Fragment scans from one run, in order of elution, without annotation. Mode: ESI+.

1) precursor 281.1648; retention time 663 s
[149.023[5512] / 150.026[7734] / 151.028[9999] / 206.090[808] / 207.089[1964] / 281.164[2153]]

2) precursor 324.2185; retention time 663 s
[88.113[459] / 149.022[7048] / 205.084[4115] / 264.985[1326] / 279.149[2645] / 279.166[5077] / 307.138[571] / 324.216[9999]]

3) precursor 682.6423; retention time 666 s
[161.133[864] / 179.179[537] / 189.161[515] / 203.179[610] / 273.258[663] / 369.353[7455] / 383.369[9999] / 496.256[477] / 497.271[2148] / 609.391[1057] / 665.457[3530] / 665.494[552] / 682.644[7338]]

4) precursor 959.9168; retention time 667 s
[601.517[5385] / 602.521[9148] / 604.534[651] / 658.576[557] / 659.594[4483] / 660.597[9999] / 661.607[4452] / 662.615[9094] / 686.608[656] / 942.855[2101]]

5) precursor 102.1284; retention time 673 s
[58.068[900] / 60.047[6083] / 60.084[3491] / 74.098[597] / 102.128[9999]]

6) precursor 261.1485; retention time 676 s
[98.976[5411] / 261.146[9999]]

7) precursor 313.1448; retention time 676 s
[91.055[5517] / 105.029[550] / 149.023[9999] / 205.086[5366] / 212.125[1389] / 239.073[1843] / 313.142[5019]]

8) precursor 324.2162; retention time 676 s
[88.113[725] / 102.123[390] / 149.022[5131] / 205.088[1490] / 223.105[865] / 263.992[470] / 279.156[4258] / 289.191[492] / 324.215[9999]]

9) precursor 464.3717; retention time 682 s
[74.098[9999] / 102.131[788] / 343.014[963] / 343.027[482] / 391.289[514] / 447.119[2200] / 447.252[1100] / 447.478[1100] / 447.503[1375]]

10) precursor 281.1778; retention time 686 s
[122.032[419] / 149.023[5312] / 150.026[7846] / 151.028[9999] / 206.089[720] / 207.091[2108]]

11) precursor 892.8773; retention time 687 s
[323.095[553] / 549.497[756] / 551.502[436] / 563.538[564] / 575.362[472] / 575.397[507] / 577.519[1730] / 591.572[3222] / 593.582[9575] / 605.543[1004] / 607.570[457] / 619.599[9999] / 621.609[574] / 647.629[1954] / 827.659[2647] / 857.710[3173] / 875.809[790] / 875.855[1263]]

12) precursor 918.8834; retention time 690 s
[575.500[1481] / 617.583[421] / 619.600[2001] / 621.619[4843] / 645.616[6923] / 647.630[1116] / 673.660[392] / 901.828[288] / 901.860[498] / 918.877[9999]]

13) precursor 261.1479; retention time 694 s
[80.948[1776] / 98.977[9999] / 140.005[2334] / 242.968[3076] / 242.986[1025]]

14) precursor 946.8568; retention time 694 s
[369.346[417] / 647.570[2685] / 649.589[8739] / 946.855[9999]]

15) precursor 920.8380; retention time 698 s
[367.337[249] / 369.353[2023] / 535.483[508] / 575.495[487] / 578.526[235] / 579.534[391] / 607.554[541] / 621.575[709] / 621.613[527] / 623.575[5234] / 647.578[1830] / 647.632[4963] / 801.850[276] / 860.611[215] / 860.710[215] / 885.944[218] / 903.693[220] / 903.823[415] / 903.918[415] / 903.992[293] / 920.843[9999]]

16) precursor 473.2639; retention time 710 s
[59.063[1308] / 88.109[131] / 227.007[129] / 269.072[118] / 301.144[368] / 308.993[159] / 342.920[100] / 347.030[101] / 368.923[104] / 378.917[387] / 386.271[106] / 391.180[107] / 393.212[107] / 413.075[147] / 413.268[1974] / 414.255[230] / 414.273[83] / 415.252[184] / 455.953[116] / 455.977[116] / 473.264[9999]]

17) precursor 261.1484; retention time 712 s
[98.976[9999] / 99.976[980] / 99.984[817] / 101.951[990] / 124.115[910] / 140.000[1353] / 141.006[2522] / 142.017[973] / 142.036[1752] / 152.109[1411] / 156.981[819] / 158.997[2472] / 159.035[2267] / 159.931[1653] / 159.995[2894] / 160.036[2894] / 160.981[1866] / 173.131[1075] / 200.922[1158] / 201.064[5907] / 203.031[1397] / 203.067[2329] / 219.118[1210] / 220.023[969] / 220.094[1454] / 226.145[2457] / 242.968[3565] / 242.987[2293]]

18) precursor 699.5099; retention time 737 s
[579.532[7611] / 601.513[9999] / 682.486[401]]

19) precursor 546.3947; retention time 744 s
[121.064[128] / 133.084[260] / 177.111[213] / 229.078[132] / 247.208[274] / 291.229[422] / 335.264[186] / 403.235[635] / 403.265[146] / 529.376[2810] / 546.396[9999]]

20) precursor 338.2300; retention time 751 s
[59.063[9999] / 60.066[1402] / 60.083[2989] / 149.024[678]]

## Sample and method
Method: positive mode QTOF
Run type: pooled QC
Title: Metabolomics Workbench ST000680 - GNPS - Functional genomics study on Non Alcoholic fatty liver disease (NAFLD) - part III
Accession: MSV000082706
